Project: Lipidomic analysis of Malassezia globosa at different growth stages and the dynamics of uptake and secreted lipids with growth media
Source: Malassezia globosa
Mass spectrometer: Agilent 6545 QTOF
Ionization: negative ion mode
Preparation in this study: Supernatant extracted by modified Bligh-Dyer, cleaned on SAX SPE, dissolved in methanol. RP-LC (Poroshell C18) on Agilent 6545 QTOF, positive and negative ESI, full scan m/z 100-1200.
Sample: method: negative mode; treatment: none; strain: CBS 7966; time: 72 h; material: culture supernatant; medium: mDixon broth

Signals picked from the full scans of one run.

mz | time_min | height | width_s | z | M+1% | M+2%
153.016 | 0.12 | 9.3e2 | 4 | - | - | -
311.170 | 0.20 | 1.7e3 | 2 | - | - | -
157.015 | 0.21 | 9.0e2 | 4 | - | - | -
264.966 | 0.22 | 1.0e3 | 8 | - | - | -
105.017 | 0.24 | 1.2e3 | 3 | - | - | -
174.955 | 0.26 | 9.7e2 | 4 | - | - | -
134.877 | 0.30 | 1.0e3 | 8 | - | - | -
223.020 | 0.32 | 1.2e3 | 7 | - | - | -
160.008 | 0.32 | 9.0e2 | 8 | - | - | -
173.829 | 0.34 | 1.1e3 | 3 | - | - | -
132.879 | 0.35 | 9.5e2 | 6 | - | - | -
284.269 | 0.40 | 1.2e3 | 7 | - | - | -
222.024 | 0.42 | 1.0e3 | 4 | - | - | -
118.041 | 0.45 | 9.1e2 | 5 | - | - | -
134.008 | 0.46 | 1.3e3 | 2 | - | - | -
161.004 | 0.49 | 1.4e3 | 4 | - | - | -
176.020 | 0.51 | 1.2e3 | 11 | - | - | -
220.027 | 0.51 | 1.1e3 | 12 | - | - | -
203.016 | 0.51 | 1.4e3 | 8 | - | - | -
104.997 | 0.52 | 1.0e3 | 2 | - | - | -
132.880 | 0.54 | 1.1e3 | 9 | - | - | -
219.030 | 0.54 | 1.0e3 | 11 | - | - | -
182.988 | 0.55 | 1.1e3 | 3 | - | - | -
114.936 | 0.60 | 1.0e3 | 3 | - | - | -
983.992 | 0.61 | 9.9e2 | 4 | - | - | -
178.018 | 0.62 | 9.7e2 | 5 | - | - | -
1145.618 | 0.66 | 1.5e3 | 4 | 1 | 60 | -
216.935 | 0.67 | 1.2e3 | 4 | - | - | -
218.931 | 0.67 | 1.2e3 | 3 | - | - | -
1233.672 | 0.67 | 9.6e2 | 4 | 1 | 67 | -
1485.828 | 0.67 | 2.1e3 | 4 | 1 | 84 | 40
1189.644 | 0.67 | 1.5e3 | 4 | 1 | 42 | -
1529.854 | 0.67 | 1.4e3 | 3 | 1 | 103 | 51
1101.593 | 0.67 | 1.2e3 | 4 | 1 | 55 | 44
958.513 | 0.67 | 9.3e2 | 2 | 1 | 54 | -
155.874 | 0.68 | 2.2e3 | 5 | - | - | -
668.897 | 0.68 | 2.0e3 | 4 | 1 | 65 | 53
754.863 | 0.68 | 1.6e3 | 3 | - | - | -
180.973 | 0.68 | 1.6e3 | 3 | - | - | -
119.025 | 0.68 | 1.6e3 | 6 | - | - | -
1293.691 | 0.68 | 1.2e3 | 3 | - | - | -
1573.879 | 0.68 | 1.0e3 | 4 | 1 | 85 | -
293.179 | 0.68 | 1.0e3 | 8 | - | - | -
1321.721 | 0.68 | 9.9e2 | 2 | - | - | -
834.874 | 0.68 | 9.8e2 | 3 | - | - | -
913.487 | 0.68 | 9.5e2 | 3 | - | - | -
599.295 | 0.68 | 9.2e2 | 3 | - | - | -
1337.716 | 0.68 | 8.9e2 | 4 | 1 | 84 | -
608.930 | 0.69 | 2.1e3 | 2 | 1 | 43 | -
957.514 | 0.69 | 1.8e3 | 4 | 1 | 44 | 28
1249.665 | 0.69 | 1.1e3 | 3 | - | - | -
1057.566 | 0.69 | 1.0e3 | 3 | 1 | 79 | -
128.035 | 0.69 | 9.5e2 | 3 | - | - | -
1205.639 | 0.69 | 9.5e2 | 4 | 1 | 71 | -
939.504 | 0.69 | 9.4e2 | 3 | - | - | -
731.371 | 0.69 | 8.9e2 | 3 | - | - | -
648.853 | 0.69 | 8.9e2 | 3 | - | - | -
708.912 | 0.69 | 1.7e3 | 4 | 1 | 63 | 56
682.913 | 0.69 | 1.7e3 | 3 | 1 | 47 | 42
622.946 | 0.69 | 1.6e3 | 3 | 1 | 45 | 40
662.870 | 0.69 | 1.5e3 | 3 | - | - | -
768.878 | 0.69 | 1.4e3 | 3 | 1 | 38 | -
631.320 | 0.69 | 1.3e3 | 3 | 1 | 57 | -
588.979 | 0.69 | 1.3e3 | 3 | - | - | -
574.963 | 0.69 | 1.1e3 | 3 | - | - | -
1381.745 | 0.69 | 1.1e3 | 3 | 1 | 38 | -
1161.613 | 0.69 | 1.0e3 | 4 | 1 | 77 | -
274.971 | 0.69 | 1.0e3 | 3 | - | - | -
742.879 | 0.69 | 1.0e3 | 3 | - | - | -
334.939 | 0.69 | 1.0e3 | 4 | - | - | -
728.864 | 0.69 | 1.0e3 | 4 | 1 | 70 | -
122.036 | 0.69 | 9.0e2 | 4 | - | - | -
763.398 | 0.70 | 2.2e3 | 3 | 1 | 51 | -
311.169 | 0.70 | 1.9e3 | 5 | - | - | -
807.424 | 0.70 | 1.9e3 | 3 | - | - | -
182.988 | 0.70 | 1.6e3 | 3 | - | - | -
129.056 | 0.70 | 1.1e3 | 3 | - | - | -
182.979 | 0.70 | 2.1e3 | 3 | - | - | -
675.347 | 0.70 | 2.1e3 | 3 | 1 | 39 | -
851.451 | 0.70 | 1.9e3 | 3 | 1 | 44 | -
487.308 | 0.70 | 9.4e2 | 6 | - | - | -
191.055 | 0.70 | 9.4e2 | 1 | - | - | -
895.477 | 0.70 | 9.4e2 | 4 | - | - | -
620.915 | 0.70 | 9.0e2 | 4 | - | - | -
325.185 | 0.71 | 2.3e3 | 5 | - | - | -
339.201 | 0.71 | 1.8e3 | 5 | - | - | -
157.012 | 0.71 | 1.3e3 | 4 | - | - | -
157.872 | 0.71 | 1.7e3 | 5 | - | - | -
199.023 | 0.71 | 1.0e3 | 3 | - | - | -
131.035 | 0.72 | 1.3e3 | 3 | - | - | -
216.012 | 0.72 | 1.4e3 | 2 | - | - | -
284.269 | 0.72 | 1.3e3 | 5 | - | - | -
115.021 | 0.73 | 1.7e3 | 2 | - | - | -
119.050 | 0.73 | 1.3e3 | 6 | - | - | -
173.082 | 0.73 | 1.3e3 | 3 | - | - | -
167.932 | 0.73 | 9.6e2 | 3 | - | - | -
131.014 | 0.74 | 1.8e3 | 3 | - | - | -
130.017 | 0.74 | 1.2e3 | 2 | - | - | -
160.008 | 0.74 | 9.3e2 | 2 | - | - | -
133.009 | 0.75 | 2.3e3 | 3 | - | - | -
191.052 | 0.75 | 1.5e3 | 6 | - | - | -
204.017 | 0.75 | 1.5e3 | 1 | - | - | -
179.014 | 0.75 | 1.2e3 | 1 | - | - | -
132.013 | 0.75 | 1.7e3 | 3 | - | - | -
225.795 | 0.75 | 1.2e3 | 9 | - | - | -
146.909 | 0.75 | 8.9e2 | 5 | - | - | -
135.005 | 0.76 | 1.0e3 | 2 | - | - | -
178.017 | 0.76 | 9.3e2 | 3 | - | - | -
281.065 | 0.76 | 1.1e3 | 3 | - | - | -
134.009 | 0.76 | 1.0e3 | 3 | - | - | -
221.800 | 0.77 | 1.6e3 | 9 | - | - | -
719.372 | 0.77 | 1.7e3 | 4 | - | - | -
1441.802 | 0.77 | 1.4e3 | 4 | - | - | -
682.913 | 0.78 | 1.7e3 | 3 | 1 | 57 | 55
622.947 | 0.78 | 1.4e3 | 3 | 1 | 59 | 42
171.831 | 0.78 | 1.2e3 | 3 | - | - | -
588.979 | 0.78 | 9.1e2 | 3 | - | - | -
348.955 | 0.78 | 2.1e3 | 6 | 1 | 27 | 23
1397.775 | 0.78 | 1.9e3 | 4 | 1 | 70 | -
807.425 | 0.78 | 1.6e3 | 5 | 1 | 59 | -
851.450 | 0.78 | 1.3e3 | 4 | - | - | -
648.945 | 0.78 | 1.2e3 | 5 | 1 | 66 | 56
147.045 | 0.78 | 1.2e3 | 10 | - | - | -
172.830 | 0.78 | 1.0e3 | 5 | - | - | -
1293.690 | 0.78 | 9.9e2 | 3 | - | - | -
401.037 | 0.78 | 9.2e2 | 3 | - | - | -
1045.567 | 0.79 | 1.7e3 | 4 | - | - | -
1442.804 | 0.79 | 1.3e3 | 4 | - | - | -
170.833 | 0.79 | 1.1e3 | 3 | - | - | -
1161.610 | 0.79 | 9.0e2 | 3 | - | - | -
1353.751 | 0.80 | 2.2e3 | 5 | 1 | 70 | -
708.912 | 0.80 | 1.5e3 | 3 | 1 | 57 | -
125.097 | 0.80 | 1.3e3 | 4 | - | - | -
169.834 | 0.80 | 1.3e3 | 6 | - | - | -
768.878 | 0.80 | 1.2e3 | 3 | 1 | 65 | -
662.870 | 0.80 | 9.1e2 | 3 | - | - | -
763.399 | 0.80 | 1.5e3 | 5 | 1 | 43 | -
497.052 | 0.80 | 1.5e3 | 4 | - | - | -
495.056 | 0.80 | 1.4e3 | 5 | - | - | -
197.808 | 0.80 | 1.4e3 | 3 | - | - | -
460.271 | 0.80 | 1.1e3 | 6 | - | - | -
167.836 | 0.81 | 1.5e3 | 5 | - | - | -
195.811 | 0.81 | 1.2e3 | 4 | - | - | -
289.987 | 0.81 | 1.2e3 | 3 | - | - | -
636.962 | 0.81 | 1.2e3 | 5 | 1 | 40 | -
138.860 | 0.81 | 1.0e3 | 3 | - | - | -
298.166 | 0.81 | 1.0e3 | 5 | - | - | -
112.999 | 0.81 | 9.1e2 | 3 | - | - | -
453.287 | 0.81 | 9.1e2 | 3 | - | - | -
742.878 | 0.81 | 9.5e2 | 5 | 1 | 59 | -
107.025 | 0.82 | 1.8e3 | 4 | - | - | -
359.983 | 0.82 | 1.2e3 | 3 | - | - | -
662.962 | 0.82 | 1.0e3 | 4 | - | - | -
545.005 | 0.82 | 9.2e2 | 3 | - | - | -
421.020 | 0.82 | 9.1e2 | 4 | - | - | -
378.992 | 0.82 | 1.4e3 | 5 | - | - | -
490.283 | 0.82 | 1.3e3 | 4 | - | - | -
406.022 | 0.82 | 9.8e2 | 4 | - | - | -
391.010 | 0.83 | 2.2e3 | 4 | - | - | -
665.029 | 0.83 | 2.2e3 | 2 | 1 | 48 | 56
434.020 | 0.83 | 2.1e3 | 3 | - | - | -
392.011 | 0.83 | 1.1e3 | 4 | - | - | -
139.007 | 0.83 | 1.9e3 | 3 | - | - | -
656.995 | 0.83 | 1.8e3 | 2 | - | - | -
393.007 | 0.83 | 1.7e3 | 5 | - | - | -
346.006 | 0.83 | 1.5e3 | 4 | - | - | -
927.596 | 0.83 | 1.4e3 | 2 | - | - | -
237.052 | 0.83 | 1.4e3 | 3 | - | - | -
407.004 | 0.83 | 1.1e3 | 3 | - | - | -
957.607 | 0.84 | 1.9e3 | 2 | 1 | 60 | -
488.106 | 0.84 | 1.4e3 | 2 | - | - | -
483.115 | 0.84 | 1.3e3 | 3 | - | - | -
722.927 | 0.84 | 1.2e3 | 5 | - | - | -
649.195 | 0.84 | 1.0e3 | 2 | - | - | -
148.040 | 0.84 | 9.4e2 | 4 | - | - | -
139.113 | 0.84 | 9.2e2 | 4 | - | - | -
794.302 | 0.85 | 1.8e3 | 2 | 1 | 53 | 88
1432.872 | 0.85 | 1.3e3 | 2 | 1 | 93 | 65
507.315 | 0.85 | 1.3e3 | 3 | - | - | -
390.014 | 0.85 | 1.1e3 | 4 | - | - | -
183.103 | 0.85 | 1.1e3 | 5 | - | - | -
955.609 | 0.85 | 1.0e3 | 3 | - | - | -
121.041 | 0.85 | 9.4e2 | 12 | - | - | -
936.602 | 0.85 | 8.9e2 | 3 | - | - | -
444.276 | 0.85 | 2.2e3 | 4 | - | - | -
423.276 | 0.85 | 1.7e3 | 4 | - | - | -
1416.902 | 0.85 | 1.3e3 | 2 | 1 | 101 | 69
562.272 | 0.85 | 1.2e3 | 2 | - | - | -
274.113 | 0.85 | 1.0e3 | 2 | - | - | -
153.015 | 0.85 | 1.0e3 | 5 | - | - | -
580.310 | 0.85 | 9.6e2 | 2 | - | - | -
912.606 | 0.86 | 2.0e3 | 5 | - | - | -
532.290 | 0.86 | 1.3e3 | 3 | - | - | -
804.511 | 0.86 | 1.1e3 | 3 | - | - | -
967.568 | 0.86 | 1.0e3 | 3 | - | - | -
1438.884 | 0.86 | 9.5e2 | 3 | 1 | 135 | -
724.997 | 0.86 | 9.1e2 | 2 | - | - | -
790.496 | 0.86 | 1.5e3 | 2 | 1 | 51 | -
203.129 | 0.86 | 1.4e3 | 2 | - | - | -
578.303 | 0.86 | 1.3e3 | 2 | - | - | -
776.479 | 0.86 | 1.2e3 | 3 | 1 | 61 | -
770.316 | 0.86 | 1.1e3 | 3 | - | - | -
696.929 | 0.86 | 1.1e3 | 5 | - | - | -
119.025 | 0.86 | 1.0e3 | 13 | - | - | -
185.099 | 0.87 | 2.0e3 | 3 | - | - | -
341.199 | 0.87 | 1.1e3 | 5 | - | - | -
449.334 | 0.87 | 1.0e3 | 3 | - | - | -
897.618 | 0.87 | 1.3e3 | 3 | 1 | 60 | -
273.172 | 0.87 | 1.1e3 | 3 | - | - | -
935.599 | 0.87 | 1.0e3 | 3 | - | - | -
492.314 | 0.88 | 9.1e2 | 2 | - | - | -
271.156 | 0.88 | 1.3e3 | 3 | - | - | -
933.583 | 0.88 | 1.1e3 | 3 | - | - | -
218.930 | 0.88 | 1.1e3 | 2 | - | - | -
118.041 | 0.88 | 9.6e2 | 3 | - | - | -
943.624 | 0.88 | 8.9e2 | 3 | 1 | 64 | -
490.300 | 0.89 | 2.1e3 | 3 | 1 | 33 | -
531.270 | 0.89 | 1.1e3 | 2 | - | - | -
287.188 | 0.89 | 9.2e2 | 2 | - | - | -
327.219 | 0.90 | 2.0e3 | 4 | - | - | -
560.287 | 0.90 | 1.4e3 | 4 | 1 | 50 | -
925.617 | 0.90 | 1.3e3 | 2 | 1 | 50 | -
155.874 | 0.90 | 8.9e2 | 7 | - | - | -
450.292 | 0.90 | 2.1e3 | 3 | - | - | -
481.282 | 0.90 | 1.8e3 | 3 | - | - | -
898.588 | 0.90 | 1.3e3 | 2 | - | - | -
435.276 | 0.90 | 9.9e2 | 3 | - | - | -
915.571 | 0.90 | 9.9e2 | 2 | - | - | -
139.007 | 0.91 | 2.2e3 | 3 | - | - | -
829.548 | 0.91 | 2.2e3 | 2 | 1 | 54 | 28
242.176 | 0.91 | 2.0e3 | 2 | - | - | -
876.562 | 0.91 | 1.9e3 | 2 | 1 | 63 | -
204.017 | 0.91 | 1.5e3 | 10 | - | - | -
353.202 | 0.91 | 1.3e3 | 3 | - | - | -
475.268 | 0.91 | 1.3e3 | 4 | - | - | -
853.524 | 0.91 | 1.3e3 | 2 | 1 | 78 | -
408.920 | 0.91 | 1.2e3 | 4 | - | - | -
496.297 | 0.91 | 1.1e3 | 3 | - | - | -
868.562 | 0.91 | 9.8e2 | 2 | - | - | -
482.272 | 0.91 | 9.4e2 | 3 | - | - | -
523.287 | 0.91 | 9.4e2 | 3 | - | - | -
880.577 | 0.91 | 9.3e2 | 2 | - | - | -
343.213 | 0.91 | 9.1e2 | 10 | - | - | -
719.458 | 0.91 | 2.3e3 | 2 | 1 | 53 | -
133.010 | 0.91 | 2.0e3 | 3 | - | - | -
747.490 | 0.91 | 1.9e3 | 2 | 1 | 54 | -
421.228 | 0.91 | 1.9e3 | 3 | - | - | -
497.295 | 0.91 | 1.9e3 | 3 | - | - | -
840.568 | 0.91 | 1.5e3 | 2 | - | - | -
872.589 | 0.91 | 1.5e3 | 1 | 1 | 61 | -
514.284 | 0.91 | 1.4e3 | 3 | - | - | -
813.555 | 0.91 | 1.3e3 | 2 | 1 | 83 | -
445.279 | 0.91 | 1.3e3 | 3 | - | - | -
567.283 | 0.91 | 1.3e3 | 2 | - | - | -
297.154 | 0.91 | 1.3e3 | 2 | - | - | -
593.408 | 0.91 | 1.1e3 | 2 | - | - | -
852.563 | 0.91 | 1.1e3 | 1 | - | - | -
520.294 | 0.91 | 1.0e3 | 4 | - | - | -
594.297 | 0.91 | 9.4e2 | 2 | - | - | -
547.296 | 0.91 | 9.2e2 | 2 | - | - | -
337.205 | 0.92 | 1.5e3 | 4 | - | - | -
309.175 | 0.92 | 1.4e3 | 3 | - | - | -
211.115 | 0.92 | 1.4e3 | 3 | - | - | -
884.591 | 0.92 | 1.3e3 | 3 | - | - | -
170.833 | 0.92 | 1.3e3 | 5 | - | - | -
521.291 | 0.92 | 1.3e3 | 3 | - | - | -
381.232 | 0.92 | 1.2e3 | 2 | - | - | -
900.586 | 0.92 | 1.1e3 | 1 | 1 | 84 | -
409.329 | 0.92 | 9.4e2 | 2 | - | - | -
479.283 | 0.92 | 1.9e3 | 2 | - | - | -
199.115 | 0.92 | 1.5e3 | 2 | - | - | -
469.979 | 0.92 | 1.3e3 | 3 | - | - | -
737.523 | 0.92 | 1.0e3 | 2 | - | - | -
355.231 | 0.93 | 2.3e3 | 3 | - | - | -
555.294 | 0.93 | 2.1e3 | 2 | 1 | 41 | -
495.297 | 0.93 | 1.5e3 | 4 | - | - | -
818.490 | 0.93 | 1.3e3 | 3 | - | - | -
127.113 | 0.93 | 1.2e3 | 2 | - | - | -
172.830 | 0.93 | 1.1e3 | 4 | - | - | -
985.601 | 0.93 | 9.9e2 | 2 | - | - | -
922.570 | 0.93 | 9.6e2 | 2 | - | - | -
354.235 | 0.93 | 9.4e2 | 4 | - | - | -
106.041 | 0.94 | 1.2e3 | 7 | - | - | -
392.230 | 0.94 | 1.2e3 | 3 | - | - | -
403.250 | 0.94 | 1.1e3 | 9 | - | - | -
607.350 | 0.94 | 9.9e2 | 4 | - | - | -
167.837 | 0.94 | 9.0e2 | 3 | - | - | -
109.041 | 0.95 | 2.1e3 | 4 | - | - | -
338.198 | 0.95 | 1.1e3 | 3 | - | - | -
264.966 | 0.95 | 9.8e2 | 14 | - | - | -
339.327 | 0.95 | 9.3e2 | 4 | - | - | -
168.836 | 0.95 | 9.2e2 | 4 | - | - | -
229.145 | 0.96 | 1.9e3 | 2 | - | - | -
426.267 | 0.96 | 1.6e3 | 2 | - | - | -
434.293 | 0.96 | 1.5e3 | 2 | - | - | -
474.288 | 0.96 | 1.2e3 | 5 | - | - | -
505.329 | 0.97 | 2.0e3 | 2 | - | - | -
130.996 | 0.97 | 1.2e3 | 7 | - | - | -
606.323 | 0.97 | 1.2e3 | 2 | - | - | -
940.627 | 0.97 | 1.0e3 | 3 | - | - | -
508.317 | 0.97 | 9.8e2 | 4 | - | - | -
535.324 | 0.97 | 2.0e3 | 3 | - | - | -
942.618 | 0.97 | 1.4e3 | 2 | - | - | -
1391.902 | 0.97 | 1.4e3 | 4 | 1 | 50 | -
130.017 | 0.97 | 1.4e3 | 10 | - | - | -
520.309 | 0.97 | 1.3e3 | 6 | - | - | -
913.618 | 0.97 | 1.1e3 | 2 | - | - | -
205.014 | 0.98 | 2.0e3 | 12 | - | - | -
941.626 | 0.98 | 1.5e3 | 3 | - | - | -
533.313 | 0.98 | 1.3e3 | 2 | - | - | -
1354.924 | 0.98 | 1.2e3 | 2 | 1 | 86 | 40
533.322 | 0.98 | 1.1e3 | 3 | - | - | -
607.323 | 0.98 | 1.0e3 | 3 | - | - | -
345.229 | 0.98 | 1.0e3 | 4 | - | - | -
450.355 | 0.98 | 2.0e3 | 3 | - | - | -
935.579 | 0.98 | 1.8e3 | 5 | 1 | 59 | -
904.611 | 0.98 | 1.7e3 | 2 | - | - | -
463.289 | 0.98 | 1.4e3 | 2 | - | - | -
911.600 | 0.98 | 9.9e2 | 3 | - | - | -
452.319 | 0.98 | 9.2e2 | 2 | - | - | -
463.308 | 0.99 | 1.3e3 | 4 | - | - | -
1390.899 | 0.99 | 1.3e3 | 5 | - | - | -
241.145 | 0.99 | 1.2e3 | 4 | - | - | -
131.014 | 1.00 | 1.8e3 | 10 | - | - | -
637.137 | 1.00 | 1.2e3 | 8 | - | - | -
539.299 | 1.01 | 2.2e3 | 2 | 1 | 32 | -
880.577 | 1.01 | 2.0e3 | 2 | 1 | 63 | -
876.561 | 1.01 | 1.7e3 | 2 | 1 | 47 | -
953.610 | 1.01 | 1.6e3 | 1 | - | - | -
255.161 | 1.02 | 1.9e3 | 2 | - | - | -
213.131 | 1.02 | 1.6e3 | 2 | - | - | -
259.192 | 1.03 | 1.8e3 | 3 | - | - | -
132.013 | 1.03 | 1.7e3 | 4 | - | - | -
643.440 | 1.03 | 1.7e3 | 3 | - | - | -
516.296 | 1.03 | 1.6e3 | 7 | - | - | -
495.314 | 1.03 | 1.4e3 | 4 | - | - | -
383.262 | 1.03 | 1.2e3 | 2 | - | - | -
572.330 | 1.03 | 9.1e2 | 8 | - | - | -
715.468 | 1.04 | 1.4e3 | 5 | 1 | 44 | -
975.614 | 1.04 | 1.2e3 | 5 | - | - | -
1355.929 | 1.04 | 1.1e3 | 4 | - | - | -
608.322 | 1.04 | 1.1e3 | 6 | - | - | -
891.690 | 1.04 | 1.0e3 | 2 | - | - | -
393.266 | 1.04 | 1.0e3 | 3 | - | - | -
537.240 | 1.04 | 8.9e2 | 3 | - | - | -
965.612 | 1.05 | 1.4e3 | 5 | - | - | -
743.499 | 1.05 | 1.1e3 | 5 | - | - | -
550.203 | 1.05 | 1.0e3 | 5 | - | - | -
890.674 | 1.05 | 9.1e2 | 2 | - | - | -
950.619 | 1.05 | 9.1e2 | 3 | - | - | -
590.318 | 1.05 | 1.5e3 | 6 | - | - | -
475.306 | 1.05 | 1.2e3 | 4 | - | - | -
538.315 | 1.06 | 1.7e3 | 3 | 1 | 50 | -
758.490 | 1.06 | 1.6e3 | 3 | 1 | 49 | -
870.543 | 1.06 | 1.5e3 | 4 | 1 | 58 | -
1354.923 | 1.06 | 1.2e3 | 4 | - | - | -
1386.894 | 1.06 | 1.1e3 | 4 | 1 | 43 | -
974.616 | 1.06 | 9.1e2 | 4 | - | - | -
1369.306 | 1.06 | 9.1e2 | 3 | - | - | -
589.323 | 1.06 | 2.1e3 | 4 | - | - | -
786.521 | 1.06 | 1.4e3 | 4 | 1 | 53 | -
474.285 | 1.06 | 1.2e3 | 2 | - | - | -
515.325 | 1.06 | 1.1e3 | 4 | - | - | -
949.616 | 1.06 | 1.1e3 | 5 | - | - | -
746.469 | 1.07 | 1.5e3 | 4 | - | - | -
560.332 | 1.07 | 1.5e3 | 4 | - | - | -
605.328 | 1.07 | 1.1e3 | 5 | - | - | -
153.016 | 1.07 | 9.9e2 | 5 | - | - | -
724.486 | 1.07 | 9.2e2 | 7 | - | - | -
533.311 | 1.07 | 1.6e3 | 4 | - | - | -
1385.889 | 1.08 | 2.0e3 | 5 | - | - | -
1390.900 | 1.08 | 1.5e3 | 4 | - | - | -
518.350 | 1.09 | 1.6e3 | 3 | - | - | -
527.324 | 1.10 | 1.2e3 | 2 | - | - | -
311.224 | 1.10 | 9.3e2 | 7 | - | - | -
519.353 | 1.10 | 9.0e2 | 3 | - | - | -
399.240 | 1.11 | 1.7e3 | 3 | - | - | -
533.285 | 1.12 | 9.4e2 | 5 | - | - | -
428.282 | 1.12 | 9.1e2 | 5 | - | - | -
121.040 | 1.13 | 1.2e3 | 3 | - | - | -
573.172 | 1.13 | 1.2e3 | 4 | - | - | -
167.836 | 1.13 | 1.2e3 | 2 | - | - | -
182.990 | 1.13 | 1.0e3 | 2 | - | - | -
155.874 | 1.15 | 1.0e3 | 8 | - | - | -
587.189 | 1.15 | 9.2e2 | 2 | - | - | -
911.636 | 1.16 | 1.4e3 | 3 | 1 | 40 | -
452.275 | 1.16 | 1.1e3 | 2 | 1 | 46 | -
576.318 | 1.16 | 1.1e3 | 2 | - | - | -
525.320 | 1.16 | 9.6e2 | 4 | - | - | -
506.331 | 1.16 | 9.1e2 | 3 | - | - | -
221.800 | 1.16 | 9.0e2 | 9 | - | - | -
385.240 | 1.17 | 2.1e3 | 3 | 1 | 29 | -
359.281 | 1.17 | 1.5e3 | 3 | - | - | -
119.025 | 1.17 | 1.0e3 | 5 | - | - | -
471.253 | 1.17 | 1.2e3 | 6 | 1 | 34 | 63
109.041 | 1.18 | 2.3e3 | 2 | - | - | -
871.556 | 1.18 | 1.5e3 | 2 | - | - | -
498.273 | 1.18 | 1.4e3 | 2 | 1 | 48 | -
116.025 | 1.18 | 1.1e3 | 10 | - | - | -
170.833 | 1.19 | 1.8e3 | 5 | - | - | -
